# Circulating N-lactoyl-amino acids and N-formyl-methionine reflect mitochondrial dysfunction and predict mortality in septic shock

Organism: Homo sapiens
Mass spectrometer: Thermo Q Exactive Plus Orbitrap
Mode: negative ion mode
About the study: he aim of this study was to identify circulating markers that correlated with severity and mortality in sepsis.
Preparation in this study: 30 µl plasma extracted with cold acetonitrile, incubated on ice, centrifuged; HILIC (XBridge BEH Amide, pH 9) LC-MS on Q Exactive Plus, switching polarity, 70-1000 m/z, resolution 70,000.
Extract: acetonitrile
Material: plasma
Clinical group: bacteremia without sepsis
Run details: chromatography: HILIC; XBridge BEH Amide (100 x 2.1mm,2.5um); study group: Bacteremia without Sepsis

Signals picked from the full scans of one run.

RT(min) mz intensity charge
6.95 115.004 6.1e4 -
6.95 365.988 4.0e4 -
6.95 465.991 3.8e4 -
6.95 530.992 3.1e4 -
6.95 76.032 2.6e4 -
6.97 357.029 3.0e5 -
6.97 91.030 2.5e5 -
6.97 293.135 1.8e5 -
6.97 147.030 1.8e5 -
6.97 439.033 1.4e5 -
6.97 299.156 9.7e4 -
6.97 142.996 9.1e4 -
6.97 175.061 8.7e4 -
6.97 163.025 6.3e4 -
6.97 164.978 4.5e4 -
6.97 145.014 4.4e4 -
6.97 597.022 3.3e4 -
6.97 620.983 2.5e4 -
6.97 417.038 2.1e4 -
6.99 296.038 2.0e5 1
6.99 146.046 1.8e5 -
6.99 195.051 1.7e5 -
6.99 82.954 1.1e5 -
6.99 448.990 8.3e4 -
6.99 373.003 7.4e4 -
6.99 203.068 6.6e4 -
6.99 103.004 6.6e4 -
6.99 521.035 5.4e4 -
6.99 538.980 4.5e4 -
6.99 84.951 4.3e4 -
6.99 408.978 2.3e4 -
6.99 144.045 2.1e4 -
7.01 315.027 2.8e4 -
7.01 392.938 2.1e4 -
7.01 144.057 2.0e4 -
7.01 210.972 1.9e4 -
7.03 307.151 3.2e5 1
7.03 313.172 1.5e5 -
7.03 114.980 5.2e4 -
7.03 187.109 4.6e4 -
7.03 315.061 3.2e4 -
7.03 310.935 2.8e4 -
7.03 389.154 2.6e4 -
7.05 165.040 1.0e5 -
7.05 118.942 5.5e4 -
7.05 78.919 2.4e4 -
7.07 120.012 4.0e5 -
7.07 260.999 2.5e5 1
7.07 151.984 8.5e4 -
7.07 300.991 7.9e4 -
7.07 200.945 5.8e4 -
7.07 74.007 5.1e4 -
7.07 240.015 4.6e4 -
7.07 162.960 3.1e4 -
7.07 117.997 2.9e4 -
7.07 142.041 2.0e4 -
7.09 154.062 6.5e5 -
7.09 131.035 8.7e4 -
7.09 320.062 4.7e4 -
7.09 276.973 2.2e4 -
7.12 191.056 4.9e4 -
7.12 382.994 4.1e4 -
7.12 239.027 2.7e4 -
7.12 116.025 2.6e4 -
7.12 358.976 2.3e4 -
7.12 219.051 2.3e4 -
7.14 182.989 6.9e4 -
7.14 410.988 5.6e4 -
7.14 241.021 3.8e4 -
7.14 149.045 2.6e4 -
7.14 150.002 2.0e4 -
7.16 270.943 6.6e4 -
7.16 455.007 5.8e4 -
7.16 425.005 2.3e4 -
7.16 282.949 2.2e4 -
7.18 722.708 9.6e4 2
7.18 202.120 3.8e4 -
7.18 100.946 2.9e4 -
7.18 427.007 2.3e4 -
7.20 470.971 3.5e4 -
7.22 328.028 2.3e4 -
7.22 207.045 2.3e4 -
7.22 227.202 2.1e4 -
7.27 352.946 5.4e4 -
7.27 221.060 1.9e4 -
7.27 492.991 1.9e4 -
7.29 144.976 4.8e4 -
7.29 368.059 1.9e4 -
7.31 158.970 2.6e4 -
7.33 368.976 5.8e4 -
7.33 434.949 2.9e4 -
7.35 204.971 2.4e5 -
7.35 139.026 3.7e4 -
7.37 188.939 3.5e4 -
7.37 141.023 3.3e4 -
7.37 130.931 2.0e4 -
7.40 286.917 3.5e4 -
7.40 476.989 2.5e4 -
7.42 255.881 3.1e4 -
7.42 146.065 2.0e4 -
